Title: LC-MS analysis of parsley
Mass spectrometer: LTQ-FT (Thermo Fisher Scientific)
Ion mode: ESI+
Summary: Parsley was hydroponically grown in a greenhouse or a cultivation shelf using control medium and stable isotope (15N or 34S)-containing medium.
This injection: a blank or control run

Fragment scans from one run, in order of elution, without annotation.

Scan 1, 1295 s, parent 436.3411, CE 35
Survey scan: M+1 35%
308.271 (4) 347.198 (2) 391.458 (20) 392.095 (100) 417.852 (3) 418.951 (6) 419.889 (2)

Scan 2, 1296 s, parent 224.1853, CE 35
178.005 (4) 182.926 (61) 203.916 (3) 207.012 (100) 207.979 (36) 210.074 (4)

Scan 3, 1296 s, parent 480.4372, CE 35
247.973 (9) 262.881 (30) 336.107 (40) 345.156 (27) 416.778 (36) 421.011 (54) 437.259 (31) 442.108 (19) 452.010 (30) 460.292 (28) 461.831 (70) 462.935 (100) 464.763 (51) 470.254 (23)

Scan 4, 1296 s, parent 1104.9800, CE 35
974.976 (100)

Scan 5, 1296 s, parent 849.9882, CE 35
831.231 (100)

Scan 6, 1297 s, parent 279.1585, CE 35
148.914 (34) 166.948 (4) 203.213 (2) 204.202 (10) 204.827 (100) 222.972 (2) 233.011 (4) 237.869 (20) 243.156 (5) 260.784 (15)

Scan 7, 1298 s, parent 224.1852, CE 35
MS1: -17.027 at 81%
174.176 (2) 176.953 (3) 178.083 (4) 182.973 (87) 203.925 (2) 206.227 (11) 207.148 (100) 208.081 (39) 210.103 (4)

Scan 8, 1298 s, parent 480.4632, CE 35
194.066 (65) 342.136 (23) 395.947 (37) 421.069 (25) 434.227 (29) 435.445 (25) 439.193 (46) 440.115 (18) 453.892 (37) 463.325 (100)

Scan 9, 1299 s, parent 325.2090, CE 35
213.119 (2) 268.104 (37) 269.162 (100) 280.091 (3) 282.963 (2)

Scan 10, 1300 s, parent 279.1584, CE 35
133.079 (2) 148.902 (32) 166.933 (6) 204.790 (100) 233.068 (3) 237.180 (4) 237.946 (13) 243.294 (3) 251.227 (5) 261.099 (12)

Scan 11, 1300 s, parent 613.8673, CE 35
356.317 (100) 358.979 (62) 532.015 (90) 567.898 (74) 595.604 (31) 599.664 (47)

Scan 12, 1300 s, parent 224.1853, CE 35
177.967 (3) 182.946 (85) 200.853 (4) 206.151 (4) 207.099 (100) 208.052 (40) 210.058 (4)

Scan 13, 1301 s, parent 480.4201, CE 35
195.156 (38) 329.050 (42) 391.961 (61) 407.024 (36) 433.823 (22) 434.740 (56) 435.350 (29) 438.518 (28) 439.453 (29) 460.907 (29) 461.918 (100)

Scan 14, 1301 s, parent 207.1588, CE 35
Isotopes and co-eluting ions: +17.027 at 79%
88.951 (18) 107.011 (3) 132.985 (47) 145.052 (29) 150.960 (100) 165.077 (2) 189.162 (10) 190.889 (9)

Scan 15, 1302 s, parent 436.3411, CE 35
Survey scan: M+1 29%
148.984 (4) 278.928 (3) 391.010 (100) 418.052 (2)

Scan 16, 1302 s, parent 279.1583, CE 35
149.002 (26) 166.884 (7) 204.153 (7) 204.817 (100) 220.000 (4) 221.190 (3) 233.006 (7) 235.252 (2) 236.906 (2) 237.915 (17) 260.959 (15)

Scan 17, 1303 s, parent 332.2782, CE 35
141.013 (4) 171.917 (4) 198.963 (7) 222.924 (5) 241.033 (6) 254.084 (7) 255.289 (4) 263.129 (3) 269.143 (11) 273.085 (6) 274.276 (2) 284.863 (8) 285.855 (4) 286.989 (15) 291.009 (14) 313.313 (14) 314.051 (100) 314.766 (10) 318.113 (3)

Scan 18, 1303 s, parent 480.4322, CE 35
306.142 (38) 391.731 (35) 420.801 (27) 434.131 (82) 437.308 (26) 438.893 (28) 445.185 (29) 460.876 (18) 461.785 (100) 466.339 (56)

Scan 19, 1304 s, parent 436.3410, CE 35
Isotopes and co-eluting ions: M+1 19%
149.042 (4) 390.952 (100)

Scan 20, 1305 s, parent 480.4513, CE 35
275.018 (43) 350.124 (10) 364.991 (25) 375.917 (27) 381.385 (15) 400.078 (15) 427.307 (36) 433.824 (22) 437.995 (15) 439.258 (35) 452.533 (40) 461.988 (100)

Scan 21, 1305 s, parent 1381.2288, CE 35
1336.997 (100)

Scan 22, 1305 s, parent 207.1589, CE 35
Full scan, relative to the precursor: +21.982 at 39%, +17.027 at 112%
89.063 (22) 106.902 (3) 118.972 (2) 132.971 (48) 145.070 (32) 151.080 (100) 162.840 (3) 189.065 (7) 191.025 (4) 191.903 (3)

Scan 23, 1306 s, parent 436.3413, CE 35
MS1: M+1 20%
148.961 (3) 390.322 (14) 390.951 (100) 418.003 (3)

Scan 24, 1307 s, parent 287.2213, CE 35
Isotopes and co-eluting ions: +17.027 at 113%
109.128 (11) 111.109 (12) 125.019 (13) 149.193 (6) 163.106 (8) 174.995 (54) 187.030 (22) 189.000 (8) 199.220 (30) 204.926 (6) 213.161 (7) 214.879 (14) 222.984 (34) 224.945 (24) 229.254 (13) 241.153 (8) 243.262 (8) 245.030 (11) 269.119 (100) 271.118 (41) 272.945 (19) 274.004 (18)

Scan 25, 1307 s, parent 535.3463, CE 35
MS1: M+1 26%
265.047 (4) 267.056 (11) 281.117 (37) 519.211 (100)

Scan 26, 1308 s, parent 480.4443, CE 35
418.947 (16) 420.215 (85) 420.830 (41) 433.997 (15) 437.999 (11) 456.669 (26) 461.914 (100) 462.816 (44)

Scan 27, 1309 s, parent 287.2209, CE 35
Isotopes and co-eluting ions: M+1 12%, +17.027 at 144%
111.108 (9) 112.901 (9) 149.066 (10) 174.876 (15) 175.782 (10) 186.988 (5) 189.053 (12) 199.086 (37) 202.981 (8) 211.144 (6) 222.955 (23) 225.105 (41) 228.870 (4) 230.915 (9) 240.008 (6) 241.098 (18) 245.771 (31) 255.072 (4) 269.226 (100) 270.029 (18) 270.862 (59) 272.058 (18)

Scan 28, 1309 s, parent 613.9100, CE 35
359.240 (95) 402.974 (51) 473.444 (36) 523.652 (32) 569.038 (100) 571.846 (62)

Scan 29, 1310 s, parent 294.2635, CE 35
248.973 (100) 252.906 (2) 275.967 (4)

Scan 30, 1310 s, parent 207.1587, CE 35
89.007 (18) 100.943 (2) 133.009 (49) 144.958 (30) 151.064 (100) 160.916 (4) 165.841 (2) 189.105 (16) 190.993 (6)

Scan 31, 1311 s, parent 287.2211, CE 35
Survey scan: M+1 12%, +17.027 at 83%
100.995 (10) 124.875 (22) 160.990 (15) 174.096 (10) 174.818 (42) 177.033 (11) 183.106 (12) 187.007 (19) 189.007 (9) 199.071 (21) 215.008 (9) 222.822 (33) 224.910 (45) 227.117 (17) 228.121 (10) 245.166 (20) 246.118 (22) 251.012 (13) 268.972 (100) 269.998 (40) 270.946 (83) 272.134 (14)

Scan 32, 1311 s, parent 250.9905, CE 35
174.988 (3) 191.092 (2) 205.107 (4) 209.977 (4) 219.080 (2) 233.013 (100) 234.941 (3) 235.937 (4)

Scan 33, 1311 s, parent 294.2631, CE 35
172.990 (2) 249.042 (100) 252.817 (4) 276.022 (3)

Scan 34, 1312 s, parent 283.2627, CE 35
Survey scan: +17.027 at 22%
93.063 (4) 94.917 (18) 96.997 (7) 107.059 (6) 108.929 (13) 121.032 (7) 122.981 (5) 125.013 (4) 135.048 (12) 137.171 (6) 149.121 (16) 155.016 (5) 163.130 (10) 165.020 (5) 177.162 (8) 199.177 (4) 213.015 (6) 241.177 (7) 242.103 (5) 247.298 (41) 265.180 (100) 267.002 (16)

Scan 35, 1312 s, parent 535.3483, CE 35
265.052 (4) 267.176 (15) 281.060 (33) 283.052 (3) 298.234 (3) 517.950 (2) 519.415 (100)

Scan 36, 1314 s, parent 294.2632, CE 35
173.055 (2) 249.004 (100) 252.909 (6) 276.039 (4)

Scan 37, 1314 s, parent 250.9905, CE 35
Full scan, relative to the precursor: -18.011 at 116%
116.931 (4) 174.163 (2) 204.977 (2) 208.907 (4) 209.981 (4) 232.997 (100) 235.959 (4)

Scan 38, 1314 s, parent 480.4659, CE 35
148.979 (25) 367.016 (53) 368.330 (25) 390.863 (36) 420.805 (85) 433.984 (46) 436.741 (23) 438.997 (36) 440.222 (28) 443.827 (62) 451.689 (100) 461.866 (32) 475.574 (94)

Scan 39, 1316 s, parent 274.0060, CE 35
94.895 (24) 123.148 (14) 148.998 (36) 160.112 (15) 176.908 (19) 189.158 (24) 199.976 (15) 201.128 (10) 203.047 (31) 211.150 (22) 212.051 (13) 217.252 (28) 218.164 (14) 227.868 (19) 229.273 (16) 231.185 (12) 232.889 (81) 245.158 (14) 246.059 (11) 255.199 (29) 256.067 (100) 256.846 (19)

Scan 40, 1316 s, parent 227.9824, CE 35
186.845 (100) 191.105 (2) 209.151 (5) 210.033 (5)

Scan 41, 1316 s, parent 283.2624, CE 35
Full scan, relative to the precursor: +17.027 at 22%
81.042 (6) 95.031 (18) 97.113 (6) 109.039 (16) 121.112 (14) 122.990 (7) 135.104 (28) 137.051 (8) 148.963 (11) 150.996 (5) 163.110 (10) 164.974 (9) 177.229 (4) 191.220 (4) 237.795 (5) 241.109 (16) 242.037 (9) 247.203 (57) 265.240 (100) 265.964 (5) 267.105 (19) 267.979 (8)

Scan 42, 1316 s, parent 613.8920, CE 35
538.944 (100)

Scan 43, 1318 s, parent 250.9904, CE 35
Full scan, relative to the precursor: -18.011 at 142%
116.915 (3) 175.076 (3) 209.216 (3) 210.037 (5) 232.968 (100) 234.899 (5) 235.965 (4)

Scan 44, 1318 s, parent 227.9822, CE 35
165.179 (2) 169.100 (2) 186.917 (100) 191.166 (5) 209.179 (16) 210.090 (6) 211.085 (5)

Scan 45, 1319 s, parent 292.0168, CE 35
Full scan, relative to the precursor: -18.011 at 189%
131.173 (10) 136.067 (5) 152.832 (10) 155.154 (7) 172.193 (24) 177.068 (7) 178.967 (14) 191.130 (26) 221.109 (8) 233.217 (14) 246.223 (46) 249.276 (71) 251.009 (100) 255.313 (7) 256.142 (18) 256.859 (7) 262.284 (7) 263.866 (26) 272.031 (11) 273.263 (59) 275.180 (25) 276.693 (18)

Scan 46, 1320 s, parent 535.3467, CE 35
265.167 (3) 267.092 (13) 281.086 (45) 282.811 (2) 519.240 (100)

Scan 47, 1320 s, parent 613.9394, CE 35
355.292 (69) 573.033 (100) 596.273 (59)

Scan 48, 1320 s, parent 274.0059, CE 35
119.050 (26) 141.993 (20) 149.012 (88) 163.096 (67) 173.130 (27) 178.117 (46) 190.021 (50) 192.008 (42) 202.042 (32) 203.242 (62) 213.124 (19) 215.086 (48) 216.223 (77) 227.912 (50) 228.917 (61) 229.739 (59) 231.099 (32) 232.962 (91) 244.960 (33) 245.726 (32) 256.114 (100) 256.949 (77)

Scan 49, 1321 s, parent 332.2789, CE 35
140.860 (4) 169.189 (2) 171.919 (5) 194.956 (3) 211.116 (7) 254.073 (11) 260.275 (3) 261.773 (3) 285.791 (11) 290.072 (8) 290.808 (16) 295.758 (5) 296.715 (3) 313.308 (7) 314.019 (100) 314.973 (3) 316.926 (17) 330.756 (7)

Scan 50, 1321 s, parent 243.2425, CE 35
83.014 (3) 109.031 (7) 123.001 (4) 127.056 (4) 131.155 (2) 142.011 (5) 144.992 (3) 153.120 (3) 154.946 (4) 165.078 (2) 185.050 (3) 187.118 (3) 199.152 (5) 200.971 (39) 201.917 (12) 211.059 (2) 216.852 (2) 225.055 (100) 226.158 (8) 227.289 (3)

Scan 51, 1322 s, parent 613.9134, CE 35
356.829 (100) 484.131 (67) 585.370 (25)

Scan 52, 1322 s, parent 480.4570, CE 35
148.900 (14) 194.978 (13) 383.073 (8) 391.032 (13) 401.094 (21) 421.327 (14) 435.311 (21) 437.825 (26) 439.855 (39) 461.916 (100) 462.918 (10)

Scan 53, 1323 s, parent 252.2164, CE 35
150.999 (7) 206.135 (4) 207.082 (100) 210.894 (44) 228.799 (5) 233.982 (46) 234.999 (4) 236.090 (4)

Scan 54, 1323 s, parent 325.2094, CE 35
212.138 (2) 213.234 (3) 268.177 (54) 269.188 (100) 280.153 (5) 283.346 (2) 307.030 (3)

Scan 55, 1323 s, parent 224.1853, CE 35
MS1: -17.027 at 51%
164.959 (7) 178.071 (7) 182.948 (100) 200.930 (7) 204.195 (4) 206.016 (5) 207.142 (95) 207.980 (50) 210.123 (4)

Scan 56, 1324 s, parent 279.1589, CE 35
94.927 (2) 122.970 (2) 148.948 (29) 166.960 (12) 204.923 (100) 223.029 (3) 233.059 (7) 237.249 (7) 237.950 (21) 261.177 (13)

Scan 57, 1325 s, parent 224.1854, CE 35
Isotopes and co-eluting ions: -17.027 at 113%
165.007 (4) 178.057 (3) 182.875 (73) 207.016 (100) 208.103 (40) 209.963 (5)

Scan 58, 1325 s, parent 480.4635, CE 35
287.086 (10) 421.660 (17) 433.260 (9) 461.935 (100) 464.092 (23)

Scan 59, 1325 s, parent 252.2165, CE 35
150.973 (3) 182.147 (2) 192.907 (2) 207.053 (100) 210.922 (17) 228.935 (6) 233.950 (40) 234.971 (4) 235.971 (2)

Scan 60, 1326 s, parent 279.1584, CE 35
149.007 (35) 161.097 (3) 166.849 (7) 201.119 (3) 204.975 (100) 222.961 (3) 232.941 (4) 237.989 (15) 243.265 (3) 250.990 (3) 261.087 (14)
